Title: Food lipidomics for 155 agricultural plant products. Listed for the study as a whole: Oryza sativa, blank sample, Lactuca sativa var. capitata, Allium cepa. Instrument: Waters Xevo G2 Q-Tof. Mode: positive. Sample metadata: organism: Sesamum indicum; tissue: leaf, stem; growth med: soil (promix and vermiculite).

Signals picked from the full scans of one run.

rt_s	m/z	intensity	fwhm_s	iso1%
729	125.108	5.2e2	3	-
729	129.102	4.8e2	7	-
730	919.924	4.9e2	2	-
730	169.136	7.1e2	3	-
730	918.913	3.4e2	4	-
730	171.132	3.0e2	3	-
730	171.149	7.3e2	2	-
730	872.593	6.9e2	1	-
731	190.960	6.5e2	3	-
731	919.946	3.7e2	2	-
732	128.110	7.8e2	1	-
732	170.133	6.8e2	2	-
732	427.370	5.5e2	2	-
733	199.165	3.1e2	3	-
733	170.129	9.9e2	7	-
733	167.110	4.1e2	2	-
734	970.929	5.2e2	3	-
734	188.957	1.3e3	3	-
734	125.111	4.7e2	1	-
734	248.161	3.9e2	2	-
735	190.957	5.4e2	2	-
735	167.034	3.3e2	6	-
735	128.105	5.3e2	4	-
735	970.942	3.9e2	2	-
735	137.106	3.9e2	1	-
735	155.117	3.2e2	4	-
735	199.171	2.9e2	2	-
736	183.149	6.3e2	2	-
736	169.133	1.1e3	3	-
736	971.925	4.3e2	4	-
736	1289.201	3.9e2	2	-
736	151.125	4.7e2	4	-
736	114.089	3.9e2	2	-
736	171.148	3.1e2	4	-
737	128.110	3.9e2	2	-
737	139.126	6.1e2	2	-
737	125.109	3.8e2	8	-
738	125.112	5.1e2	2	-
738	1012.951	4.2e2	2	-
738	392.287	4.6e2	2	-
739	970.925	5.7e2	5	-
739	338.340	4.1e2	4	-
739	169.135	9.1e2	3	-
739	537.437	3.0e2	1	-
739	170.130	9.7e2	4	-
739	128.106	4.9e2	1	-
739	219.178	3.0e2	3	-
740	207.161	4.5e2	4	-
740	139.118	2.9e2	2	-
740	190.958	6.7e2	4	-
740	151.129	3.3e2	2	-
740	139.122	6.7e2	7	-
740	149.934	6.6e2	2	-
740	155.120	3.2e2	2	-
740	536.426	4.2e2	4	-
741	872.551	4.5e2	2	-
741	171.151	5.2e2	1	-
741	1263.202	4.3e2	2	-
741	129.103	4.2e2	2	-
741	118.085	3.7e2	1	-
741	155.114	3.4e2	1	-
741	758.579	2.9e2	4	-
741	169.133	9.8e2	7	-
741	1264.185	5.3e2	4	41
741	128.108	4.4e2	3	-
741	872.578	7.8e2	2	-
742	149.025	8.6e2	12	-
742	183.150	5.7e2	3	-
742	139.125	3.9e2	5	-
742	871.560	9.7e2	6	-
743	190.960	5.5e2	4	-
743	1263.163	3.9e2	3	-
743	125.107	3.9e2	4	-
744	142.118	4.8e2	2	-
744	198.162	3.0e2	3	-
744	1011.976	4.3e2	2	-
744	183.148	5.8e2	3	-
744	301.221	4.8e2	3	-
744	419.323	3.5e2	2	-
745	427.375	5.3e2	3	39
745	392.291	3.2e2	3	-
745	199.171	3.1e2	2	-
745	125.112	4.7e2	3	-
745	149.932	7.8e2	4	-
745	690.509	3.8e2	2	-
746	170.130	1.1e3	4	-
746	279.165	3.4e2	1	-
746	111.092	7.7e2	5	-
746	190.957	5.5e2	4	-
746	128.107	4.3e2	2	-
747	188.962	6.7e2	2	-
747	427.366	4.7e2	2	-
747	872.600	4.9e2	1	-
747	139.121	4.6e2	4	-
747	392.282	3.8e2	2	-
747	137.107	3.4e2	2	-
748	183.152	4.2e2	3	-
748	301.218	3.5e2	5	-
748	871.575	9.8e2	14	-
748	183.147	4.2e2	4	-
749	151.123	5.1e2	6	-
749	535.427	5.0e2	2	-
749	301.207	7.0e2	2	-
749	129.102	4.3e2	3	-
749	142.121	2.9e2	4	-
750	871.562	8.6e2	4	-
751	536.447	3.5e2	2	-
751	391.286	1.5e3	10	-
751	427.374	6.1e2	2	-
751	114.094	4.3e2	3	-
751	139.125	4.2e2	4	-
751	155.120	3.7e2	6	-
751	190.961	9.8e2	3	-
752	149.932	9.7e2	4	-
752	171.136	5.1e2	2	-
752	118.086	3.6e2	2	-
752	158.156	3.5e2	3	-
752	195.126	3.1e2	1	-
752	207.143	3.1e2	2	-
752	125.110	3.7e2	2	-
753	183.150	5.6e2	2	-
753	219.177	3.4e2	1	-
753	171.149	2.9e2	3	-
753	151.125	6.3e2	3	-
753	871.577	5.8e2	4	-
753	279.161	5.5e2	2	-
754	301.223	4.6e2	3	-
754	392.286	2.9e2	5	-
754	142.123	5.9e2	1	-
755	758.579	3.6e2	2	-
755	188.949	3.1e2	3	-
755	169.136	7.9e2	3	-
755	151.123	3.5e2	2	-
755	156.141	3.8e2	2	-
756	167.038	3.7e2	1	-
756	125.106	3.6e2	2	-
756	391.279	8.9e2	5	-
756	128.108	5.9e2	9	-
756	167.033	3.0e2	2	-
756	125.110	3.5e2	3	-
757	872.591	5.0e2	2	-
757	207.158	3.4e2	3	-
758	111.094	6.0e2	1	-
758	149.026	6.1e2	3	-
758	129.103	4.6e2	4	-
758	114.094	2.9e2	2	-
759	871.565	4.6e2	3	59
760	199.177	3.7e2	2	-
761	450.367	3.6e2	2	-
761	392.282	3.0e2	2	-
761	169.130	7.5e2	1	-
761	149.931	1.0e3	10	-
761	125.106	3.5e2	3	-
761	199.172	3.4e2	1	-
762	151.123	5.1e2	3	-
762	171.147	4.6e2	2	-
762	392.289	4.1e2	1	-
762	391.285	6.0e2	3	-
762	139.124	3.0e2	1	-
763	169.135	7.4e2	8	-
763	129.104	6.8e2	3	-
763	871.566	4.3e2	2	-
763	125.109	3.2e2	3	-
764	170.130	8.5e2	8	-
764	190.960	1.1e3	5	-
764	147.932	1.1e3	1	-
764	170.125	8.1e2	2	-
764	128.108	4.7e2	2	-
764	190.953	3.7e2	2	-
765	391.284	3.8e2	4	34
766	169.137	5.3e2	2	-
767	872.579	4.7e2	1	-
767	190.963	4.0e2	2	-
767	183.154	3.0e2	3	-
767	714.512	2.9e2	4	-
767	690.513	3.9e2	2	-
768	871.575	8.2e2	2	-
768	111.092	5.2e2	6	-
768	690.488	3.0e2	3	-
769	391.270	3.8e2	2	-
769	190.957	5.8e2	3	-
769	129.099	4.4e2	1	-
769	183.150	5.2e2	3	-
769	171.151	5.2e2	6	-
770	712.480	3.2e2	2	-
771	199.171	5.4e2	2	-
772	215.022	4.7e2	2	-
773	188.963	6.4e2	1	-
773	690.509	4.2e2	2	-
773	169.135	4.0e2	4	-
775	188.962	5.1e2	2	-
775	171.151	4.7e2	7	-
775	188.952	4.3e2	2	-
775	129.102	3.4e2	3	-
776	190.957	7.9e2	5	-
776	171.154	3.9e2	3	-
776	128.104	2.9e2	3	-
777	188.958	8.4e2	3	-
778	149.935	6.9e2	3	-
778	190.955	5.3e2	2	-
780	149.927	7.9e2	2	-
781	169.137	3.7e2	4	-
782	190.959	4.1e2	4	-
784	171.147	3.7e2	4	-
785	170.131	8.6e2	3	-
785	171.140	3.9e2	2	-
785	144.982	3.5e2	5	-
786	188.963	7.1e2	3	-
786	169.131	3.8e2	3	-
787	139.123	3.1e2	2	-
787	190.960	6.0e2	8	-
788	144.975	3.6e2	2	-
789	170.131	3.7e2	3	-
789	129.104	3.5e2	2	-
790	171.142	3.0e2	2	-
790	188.958	6.4e2	5	-
792	171.150	7.1e2	2	-
792	188.959	7.0e2	1	-
794	190.960	4.4e2	2	-
795	170.129	4.9e2	5	-
795	146.984	3.8e2	3	-
796	188.959	6.8e2	2	-
796	149.930	6.6e2	5	-
797	149.935	3.3e2	3	-
798	171.146	5.1e2	2	-
799	171.151	5.9e2	4	-
799	190.962	7.1e2	2	-
801	146.982	6.1e2	1	-
802	197.004	3.1e2	2	-
802	170.129	5.2e2	7	-
803	146.977	4.6e2	3	-
803	129.098	3.5e2	2	-
803	188.961	7.1e2	2	-
805	171.149	3.9e2	3	-
805	111.092	3.4e2	2	-
805	188.958	7.0e2	3	-
806	190.958	8.3e2	5	-
807	149.930	8.0e2	12	-
807	170.133	4.4e2	2	-
808	111.093	3.0e2	2	-
809	190.960	6.6e2	3	-
810	118.084	3.6e2	2	-
810	147.928	6.3e2	5	-
810	169.132	3.4e2	2	-
812	169.127	3.3e2	2	-
812	147.931	9.8e2	8	-
812	188.960	5.6e2	2	-
812	215.019	3.1e2	1	-
814	171.143	5.5e2	3	-
814	170.129	4.6e2	6	-
814	190.962	7.4e2	3	-
815	169.136	3.3e2	2	-
817	128.109	2.9e2	3	-
817	146.976	4.7e2	2	-
818	171.148	5.4e2	3	-
818	144.982	1.4e3	28	-
819	146.981	7.4e2	6	-
820	188.957	5.7e2	3	-
820	139.046	3.4e2	3	-
821	125.107	3.2e2	1	-
822	190.957	4.1e2	2	-
822	129.100	2.9e2	1	-
823	188.960	5.1e2	2	-
823	170.132	3.2e2	3	-
823	149.926	5.4e2	3	-
823	190.961	5.5e2	1	-
825	147.928	5.9e2	4	-
826	149.931	8.2e2	7	-
826	190.958	5.8e2	6	-
828	170.128	4.0e2	4	-
828	111.089	2.9e2	2	-
829	170.132	3.6e2	2	-
829	124.090	2.9e2	1	-
830	149.921	4.6e2	2	-
831	171.149	5.9e2	10	-
831	170.128	4.8e2	2	-
833	279.094	3.2e2	2	-
834	188.956	6.5e2	4	-
834	171.150	6.4e2	2	-
834	190.957	7.4e2	7	-
834	170.128	5.4e2	1	-
836	144.980	6.6e2	2	-
836	129.104	3.0e2	2	-
837	169.134	5.6e2	1	-
837	146.978	5.2e2	2	-
837	105.952	6.2e2	3	-
837	171.154	5.0e2	2	-
837	155.976	2.9e2	3	-
838	151.123	3.7e2	2	-
839	103.957	3.0e2	3	-
839	188.958	5.8e2	4	-
840	146.980	9.3e2	3	-
840	207.153	3.2e2	2	-
840	129.105	2.9e2	2	-
841	170.128	5.6e2	3	-
842	170.132	4.9e2	2	-
842	146.984	4.2e2	2	-
842	147.930	7.9e2	2	-
843	188.959	7.1e2	5	-
843	205.064	2.9e2	3	-
844	149.934	4.8e2	4	-
845	197.000	4.5e2	2	-
845	215.016	3.5e2	2	-
845	171.152	5.1e2	4	-
845	149.929	4.8e2	1	-
846	190.961	4.9e2	4	-
847	207.161	3.4e2	3	-
848	149.931	5.8e2	3	-
849	129.105	3.2e2	3	-
850	190.956	5.8e2	6	-
851	171.148	7.0e2	4	-
852	197.001	3.2e2	3	-
853	171.149	4.4e2	1	-
853	149.932	7.5e2	17	-
853	147.931	9.9e2	4	-
854	188.958	7.3e2	8	-
854	190.964	4.2e2	2	-
855	144.982	6.7e2	3	-
855	146.986	5.0e2	1	-
856	190.962	3.8e2	3	-
857	197.002	3.1e2	3	-
857	170.129	3.9e2	1	-
859	103.958	3.5e2	1	-
860	171.149	6.2e2	1	-
860	147.931	8.7e2	4	-
863	188.961	6.4e2	1	-
864	114.091	3.1e2	2	-
864	171.145	5.8e2	3	-
864	171.153	6.0e2	2	-
865	170.122	7.1e2	1	-
866	146.983	3.9e2	3	-
867	171.150	7.1e2	1	-
868	169.133	3.6e2	2	-
